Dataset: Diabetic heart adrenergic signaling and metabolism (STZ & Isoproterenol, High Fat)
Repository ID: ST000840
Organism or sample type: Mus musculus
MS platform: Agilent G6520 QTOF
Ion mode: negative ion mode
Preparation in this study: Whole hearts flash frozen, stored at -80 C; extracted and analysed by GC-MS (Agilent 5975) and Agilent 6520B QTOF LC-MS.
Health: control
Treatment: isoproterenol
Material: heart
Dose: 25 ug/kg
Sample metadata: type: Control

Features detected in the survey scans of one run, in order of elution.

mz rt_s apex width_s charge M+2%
247.033 2040 1.3e3 23 - -
818.533 2042 1.4e3 15 - -
699.489 2042 1.1e3 40 1 -
885.526 2044 8.5e2 53 - -
146.018 2044 8.4e2 36 - -
198.943 2045 9.8e2 15 - -
289.043 2046 9.6e2 38 - -
820.555 2048 1.0e3 15 1 -
874.504 2049 1.2e3 26 - -
120.030 2050 8.2e2 22 - -
284.252 2051 1.1e3 47 - -
819.577 2052 1.3e3 27 - -
834.535 2052 8.7e2 6 - -
828.960 2054 9.5e2 38 - -
817.603 2059 9.7e2 7 - -
391.269 2059 9.0e2 46 - -
232.988 2062 1.2e3 24 - -
465.108 2062 1.1e3 31 - -
847.563 2062 8.8e2 12 - -
407.135 2063 8.1e2 10 - -
465.113 2065 1.1e3 12 - -
652.454 2067 1.5e3 32 - -
794.525 2067 1.2e3 10 - -
247.031 2067 1.1e3 17 - -
136.881 2072 8.4e2 22 - -
699.497 2074 1.1e3 10 - -
699.491 2079 9.6e2 9 - -
828.960 2079 8.3e2 9 - -
256.222 2081 9.2e2 32 - -
794.527 2082 1.2e3 6 - -
875.518 2083 1.1e3 86 - -
794.544 2088 1.3e3 8 - -
465.104 2088 1.1e3 9 - -
280.968 2088 9.6e2 6 - -
284.252 2088 9.4e2 38 - -
